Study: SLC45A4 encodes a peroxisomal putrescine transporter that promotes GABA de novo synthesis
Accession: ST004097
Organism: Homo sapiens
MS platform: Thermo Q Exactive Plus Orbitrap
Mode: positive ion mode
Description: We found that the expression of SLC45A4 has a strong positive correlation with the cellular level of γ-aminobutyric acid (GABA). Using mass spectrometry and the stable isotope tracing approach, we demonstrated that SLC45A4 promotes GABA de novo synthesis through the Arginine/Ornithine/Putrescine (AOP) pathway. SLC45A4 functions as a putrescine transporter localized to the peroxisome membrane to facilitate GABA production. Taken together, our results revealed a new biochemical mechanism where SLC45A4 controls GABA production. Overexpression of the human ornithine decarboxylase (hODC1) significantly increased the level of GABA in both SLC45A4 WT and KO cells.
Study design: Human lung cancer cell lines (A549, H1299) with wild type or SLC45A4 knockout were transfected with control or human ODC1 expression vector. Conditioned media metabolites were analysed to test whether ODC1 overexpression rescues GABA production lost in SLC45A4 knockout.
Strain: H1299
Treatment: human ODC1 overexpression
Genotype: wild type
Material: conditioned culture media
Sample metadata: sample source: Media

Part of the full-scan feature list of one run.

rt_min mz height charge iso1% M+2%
7.56 349.065 8.8e4 - - -
7.56 540.331 5.7e4 - - -
7.56 672.408 4.8e4 - - -
7.57 116.090 5.1e4 - - -
7.57 147.133 2.6e5 - - -
7.57 130.097 1.1e5 - - -
7.57 202.144 4.9e4 - - -
7.57 302.196 4.8e4 - - -
7.58 139.050 1.5e5 - - -
7.58 217.107 1.0e5 - - -
7.58 335.182 8.2e4 - - -
7.58 102.075 7.5e4 - - -
7.58 284.999 6.3e4 - - -
7.58 170.056 6.3e4 - - -
7.58 169.170 4.6e4 - - -
7.58 179.118 5.0e4 - - -
7.58 198.149 4.6e4 - - -
7.59 342.212 4.7e4 - - -
7.59 393.265 4.5e4 - - -
7.61 82.053 5.3e4 - - -
7.61 438.379 5.5e4 - - -
7.61 164.079 5.4e4 - - -
7.61 95.025 4.4e4 - - -
7.62 147.134 1.8e5 - - -
7.62 337.109 1.2e5 - - -
7.62 378.092 6.3e4 - - -
7.62 289.293 4.7e4 - - -
7.62 131.056 4.5e4 - - -
7.63 205.147 4.6e4 - - -
7.63 310.222 5.9e4 - - -
7.64 591.938 1.3e5 1 27 -
7.64 611.944 6.4e4 - - -
7.64 550.912 5.0e4 - - -
7.64 323.197 4.3e4 - - -
7.65 574.912 7.4e4 - - -
7.66 185.081 4.7e4 - - -
7.66 268.212 4.5e4 - - -
7.68 459.304 4.4e4 - - -
7.68 394.353 5.3e4 - - -
7.69 207.124 4.7e4 - - -
7.72 166.098 6.0e4 - - -
7.75 168.077 4.6e4 - - -
7.75 591.938 9.5e4 - - -
7.75 574.912 6.3e4 - - -
7.76 611.945 5.6e4 - - -
7.76 225.149 5.3e4 - - -
7.76 222.170 4.4e4 - - -
7.79 540.331 4.9e4 - - -
7.82 116.035 9.6e4 - - -
7.86 155.043 2.4e5 - - -
7.88 87.056 2.3e5 - - -
7.90 134.064 1.5e5 - - -
7.91 276.950 7.6e4 - - -
7.93 163.983 4.5e4 - - -
7.93 287.100 5.1e4 - - -
7.96 160.062 5.0e4 - - -
7.99 258.110 1.5e5 - - -
8.02 591.938 5.3e4 - - -
8.05 385.091 8.9e4 - - -
8.06 225.052 1.6e5 - - -
8.07 244.094 1.9e5 - - -
8.08 402.117 4.4e4 - - -
8.09 233.005 4.9e4 - - -
8.09 254.005 1.5e5 - - -
8.09 269.016 1.4e5 - - -
8.10 182.123 1.2e5 - - -
8.13 232.023 5.2e4 - - -
8.14 591.938 5.3e4 - - -
8.17 230.989 1.1e5 - - -
8.20 182.978 2.4e5 - - -
8.20 146.093 5.0e4 - - -
8.23 574.912 8.0e4 - - -
8.23 611.944 6.3e4 - - -
8.24 591.938 1.0e5 - - -
8.29 584.859 4.6e4 - - -
8.30 481.317 5.2e4 - - -
8.31 496.304 4.8e4 - - -
8.31 169.170 4.5e4 - - -
8.31 564.360 4.5e4 - - -
8.32 323.197 4.5e4 - - -
8.33 241.116 5.8e4 - - -
8.33 143.082 4.6e4 - - -
8.36 606.370 8.7e4 2 52 -
8.36 177.038 8.4e4 - - -
8.36 628.383 7.3e4 2 64 -
8.36 672.410 4.6e4 - - -
8.37 584.357 6.9e4 - - -
8.37 540.331 6.6e4 2 53 -
8.38 650.396 7.3e4 - - -
8.38 178.059 4.6e4 - - -
8.39 518.318 8.1e4 - - -
8.39 322.213 4.8e4 - - -
8.39 429.275 4.5e4 - - -
8.39 694.422 4.4e4 - - -
8.39 205.033 5.7e4 - - -
8.40 562.344 8.2e4 - - -
8.40 220.044 4.6e4 - - -
8.40 110.072 1.0e5 - - -
8.43 138.030 4.5e4 - - -
8.44 574.912 4.5e4 - - -
8.44 232.047 4.9e4 - - -
8.44 451.289 4.9e4 - - -
8.45 297.058 2.3e5 - - -
8.45 591.938 6.7e4 - - -
8.45 182.139 4.7e4 - - -
8.46 319.040 8.6e4 - - -
8.47 185.165 5.6e4 - - -
8.49 184.889 1.0e5 - - -
8.51 591.938 4.6e4 - - -
8.52 203.934 1.3e5 - - -
8.53 400.254 4.6e4 - - -
8.57 134.118 5.2e4 - - -
8.58 230.917 4.7e4 - - -
8.62 591.939 4.9e4 - - -
8.62 227.992 4.4e4 - - -
8.64 200.034 5.1e4 - - -
8.64 275.110 5.1e4 - - -
8.67 146.165 1.4e5 - - -
8.68 239.978 6.9e4 - - -
8.73 111.067 6.7e4 - - -
8.73 217.107 1.1e5 - - -
8.74 111.017 5.4e4 - - -
8.75 100.051 6.9e4 - - -
8.75 199.039 4.4e4 - - -
8.76 158.137 2.2e5 - - -
8.76 591.938 7.5e4 - - -
8.76 150.065 6.7e4 - - -
8.76 131.054 6.4e4 - - -
8.76 171.077 5.0e4 - - -
8.77 87.067 5.6e4 - - -
8.77 650.396 5.1e4 - - -
8.77 264.002 4.4e4 - - -
8.78 150.113 4.7e4 - - -
8.79 313.932 1.0e5 - - -
8.79 291.950 1.0e5 - - -
8.79 117.066 6.0e4 - - -
8.79 163.907 4.9e4 - - -
8.79 214.006 9.8e4 - - -
8.79 184.046 4.8e4 - - -
8.79 101.060 4.5e4 - - -
8.79 446.260 4.5e4 - - -
8.79 123.085 4.4e4 - - -
8.80 166.052 4.9e4 - - -
8.82 225.073 6.5e4 - - -
8.82 119.086 4.6e4 - - -
8.83 203.223 1.1e5 - - -
8.83 217.106 1.0e5 - - -
8.84 265.177 1.4e5 - - -
8.89 591.939 5.5e4 - - -
8.89 481.317 4.4e4 - - -
8.90 200.023 2.4e5 - - -
8.92 178.881 4.6e4 - - -
8.92 584.357 4.3e4 - - -
8.93 178.009 1.3e5 - - -
8.96 96.056 5.5e4 - - -
8.96 93.022 4.9e4 - - -
8.97 75.101 4.9e4 - - -
9.01 241.050 2.0e5 - - -
9.02 116.090 5.9e4 - - -
9.06 591.938 4.5e4 - - -
9.07 305.146 4.3e4 - - -
9.09 180.979 5.2e4 - - -
9.10 167.049 5.8e4 - - -
9.10 222.005 1.7e5 - - -
9.11 584.357 4.7e4 - - -
9.13 591.938 4.9e4 - - -
9.13 241.148 4.3e4 - - -
9.13 280.954 1.0e5 - - -
9.14 186.996 6.8e4 - - -
9.16 157.170 6.5e4 - - -
9.17 144.928 6.3e4 - - -
9.17 206.078 4.8e4 - - -
9.17 262.982 8.3e4 - - -
9.20 591.938 4.4e4 - - -
9.21 267.144 4.4e4 - - -
9.24 117.030 4.4e4 - - -
9.25 119.086 4.4e4 - - -
9.31 222.149 4.7e4 - - -
9.31 399.178 5.5e4 - - -
9.33 197.090 7.7e4 - - -
9.36 89.054 5.2e4 - - -
9.39 111.056 2.5e5 - - -
9.39 131.057 4.7e4 - - -
9.39 158.067 5.0e4 - - -
9.40 199.999 9.0e4 - - -
9.40 178.023 6.8e4 - - -
9.41 108.056 8.6e4 - - -
9.42 337.105 2.7e5 - - -
9.42 298.150 7.2e4 - - -
9.42 189.074 1.7e5 - - -
9.42 342.177 5.7e4 - - -
9.42 266.174 4.9e4 - - -
9.42 157.080 4.5e4 - - -
9.44 250.025 7.3e4 - - -
9.45 284.134 4.9e4 - - -
9.46 385.210 4.8e4 - - -
9.46 159.113 4.4e4 - - -
9.46 338.108 6.0e4 - - -
9.46 123.085 5.4e4 - - -
9.47 327.142 1.4e5 - - -
9.47 129.077 1.3e5 - - -
9.47 254.980 4.7e4 - - -
9.47 226.034 7.4e4 - - -
9.47 245.063 6.0e4 - - -
9.47 271.079 5.0e4 - - -
9.47 259.115 4.7e4 - - -
9.47 215.053 4.7e4 - - -
9.48 195.114 1.2e5 - - -
9.48 201.037 4.9e4 - - -
9.48 168.066 4.5e4 - - -
9.50 228.123 4.6e4 - - -
9.50 199.046 4.4e4 - - -
9.50 164.921 2.2e5 - - -
9.50 182.068 1.3e5 - - -
9.50 222.062 1.0e5 - - -
9.50 392.265 9.6e4 - - -
9.50 226.144 7.8e4 - - -
9.50 284.870 7.7e4 - - -
9.50 160.097 5.5e4 - - -
9.50 198.062 4.8e4 - - -
9.50 244.227 4.8e4 - - -
9.50 213.160 4.7e4 - - -
9.50 481.317 4.5e4 - - -
9.50 370.244 4.4e4 - - -
9.51 206.139 1.3e5 - - -
9.51 254.124 9.3e4 - - -
9.51 128.071 6.3e4 - - -
9.51 153.077 4.8e4 - - -
9.52 200.128 1.9e5 - - -
9.52 264.884 5.3e4 - - -
9.52 144.935 5.2e4 - - -
9.52 181.134 5.1e4 - - -
9.52 162.076 1.1e5 - - -
9.52 164.079 6.0e4 - - -
9.52 85.040 5.4e4 - - -
9.52 131.082 4.9e4 - - -
9.52 131.057 4.9e4 - - -
9.53 99.045 4.8e4 - - -
9.53 117.103 2.2e5 - - -
9.53 139.062 9.2e4 - - -
9.53 165.076 7.2e4 - - -
9.53 112.076 4.5e4 - - -
9.53 184.097 4.4e4 - - -
9.54 388.342 9.4e4 - - -
9.54 198.185 5.2e4 - - -
9.54 183.077 4.9e4 - - -
9.54 142.086 4.5e4 - - -
9.55 210.097 4.8e4 - - -
9.55 185.081 4.7e4 - - -
9.55 158.913 1.2e5 - - -
9.55 278.862 1.1e5 - - -
9.55 437.815 8.3e4 - - -
9.55 432.860 8.2e4 - - -
9.55 133.028 7.3e4 - - -
9.55 191.092 4.5e4 - - -
9.56 183.052 1.5e5 - - -
9.56 315.123 1.5e5 - - -
9.56 184.036 1.3e5 - - -
9.56 382.837 1.1e5 - - -
9.56 240.906 9.0e4 - - -
9.56 240.108 6.9e4 - - -
9.56 126.066 6.6e4 - - -
9.56 256.155 5.4e4 - - -
9.56 188.092 5.3e4 - - -
9.56 203.092 5.2e4 - - -
9.56 154.123 5.0e4 - - -
9.56 380.255 4.8e4 - - -
9.56 137.983 2.2e5 - - -
9.56 252.977 1.4e5 - - -
9.56 399.250 8.8e4 - - -
9.56 237.159 8.2e4 - - -
9.56 158.056 7.0e4 - - -
9.56 305.159 6.4e4 - - -
9.56 243.065 6.3e4 - - -
9.56 198.113 5.7e4 - - -
9.56 256.264 5.4e4 - - -
9.56 240.131 4.8e4 - - -
9.56 262.165 4.7e4 - - -
9.56 179.057 4.3e4 - - -
9.57 294.155 2.2e5 - - -
9.57 297.218 1.4e5 - - -
9.57 140.046 1.1e5 - - -
9.57 419.316 8.8e4 - - -
9.57 277.974 7.7e4 - - -
9.57 442.770 5.3e4 - - -
9.57 264.144 5.1e4 - - -
9.57 227.176 4.8e4 - - -
9.57 167.107 4.4e4 - - -
9.57 150.076 4.3e4 - - -
9.58 406.280 1.9e5 - - -
9.58 371.316 1.2e5 - - -
9.58 250.058 9.0e4 - - -
9.58 276.196 7.6e4 - - -
9.58 196.097 7.4e4 - - -
9.58 206.067 7.1e4 - - -
9.58 272.259 4.4e4 - - -
9.58 146.093 6.3e4 - - -
9.58 302.269 5.6e4 - - -
9.58 153.103 5.0e4 - - -
9.58 540.330 4.5e4 - - -
9.59 97.065 4.6e4 - - -
9.60 442.147 6.9e4 - - -
9.60 284.186 6.5e4 - - -
9.60 206.103 5.8e4 - - -
9.62 138.030 7.4e4 - - -
9.62 210.113 6.0e4 - - -
9.62 157.050 5.7e4 - - -
9.62 199.046 4.5e4 - - -
9.62 203.068 2.2e5 - - -
9.62 276.119 1.1e5 - - -
9.62 160.062 5.8e4 - - -
9.62 164.092 4.9e4 - - -
9.62 384.795 4.8e4 - - -
9.62 175.108 4.6e4 - - -
9.63 249.073 1.3e5 - - -
9.63 143.082 4.6e4 - - -
9.63 240.196 4.4e4 - - -
9.64 167.118 6.2e4 - - -
9.64 106.050 4.6e4 - - -
9.64 195.149 4.4e4 - - -
9.64 264.846 1.1e5 - - -
9.64 151.087 4.4e4 - - -
9.65 179.118 5.8e4 - - -
9.65 179.057 4.7e4 - - -
9.65 220.118 6.3e4 - - -
9.66 344.158 8.6e4 - - -
9.68 201.037 5.8e4 - - -
9.68 132.077 7.2e4 - - -
9.68 278.212 5.2e4 - - -
9.68 200.201 4.4e4 - - -
9.69 271.079 5.1e4 - - -
9.69 207.124 4.4e4 - - -
9.70 540.331 4.4e4 - - -
9.71 270.279 4.7e4 - - -
9.71 385.210 4.6e4 - - -
9.71 259.115 4.4e4 - - -
9.72 244.264 5.4e4 - - -
9.73 309.218 4.8e4 - - -
9.74 238.180 7.4e4 - - -
9.74 274.960 5.1e4 - - -
9.74 114.067 4.5e4 - - -
9.75 400.254 4.5e4 - - -
9.75 113.054 4.3e4 - - -
9.75 584.357 4.7e4 - - -
9.75 191.092 4.7e4 - - -
9.76 564.360 4.5e4 - - -
9.77 143.118 6.8e4 - - -
9.77 302.197 4.7e4 - - -
9.78 127.062 5.0e4 - - -
9.80 186.953 5.7e4 - - -
9.80 438.379 4.4e4 - - -
9.80 141.102 4.4e4 - - -
9.83 252.171 4.6e4 - - -
9.87 337.105 2.5e5 - - -
9.87 206.129 4.8e4 - - -
9.87 262.113 4.5e4 - - -
9.88 233.079 1.0e5 - - -
9.88 197.128 4.8e4 - - -
9.88 248.170 4.4e4 - - -
9.89 264.061 9.1e4 - - -
9.89 365.136 2.7e5 1 22 -
9.89 299.110 1.5e5 - - -
9.89 393.298 6.3e4 - - -
9.92 338.108 5.6e4 - - -
9.92 259.105 4.5e4 - - -
9.94 247.034 9.6e4 - - -
9.94 159.113 4.4e4 - - -
9.95 203.934 1.0e5 - - -
9.95 239.089 9.7e4 - - -
9.96 113.054 5.2e4 - - -
10.04 240.884 4.7e4 - - -
10.06 254.005 1.6e5 - - -
10.07 243.027 5.4e4 - - -
10.07 284.996 4.9e4 - - -
10.09 233.005 4.6e4 - - -
10.12 287.100 5.1e4 - - -
10.12 138.066 4.3e4 - - -
10.13 370.244 4.6e4 - - -
10.16 263.013 1.6e5 - - -
10.18 540.331 5.3e4 - - -
10.18 205.143 4.5e4 - - -
10.19 195.155 8.3e4 - - -
10.22 296.101 5.2e4 - - -
10.40 230.989 1.1e5 - - -
10.40 209.139 4.9e4 - - -
10.43 227.068 1.3e5 - - -
10.45 224.165 4.4e4 - - -
10.46 232.023 6.4e4 - - -
10.49 107.967 6.4e4 - - -
10.49 197.968 4.4e4 - - -
10.54 249.050 1.5e5 - - -
10.56 269.016 1.3e5 - - -
10.60 133.097 7.8e4 - - -
10.62 134.118 4.4e4 - - -
10.65 241.148 4.6e4 - - -
10.69 120.066 4.7e4 - - -
10.69 370.244 5.0e4 - - -
10.70 540.331 5.5e4 - - -
10.70 267.144 5.0e4 - - -
10.73 146.165 5.0e4 - - -
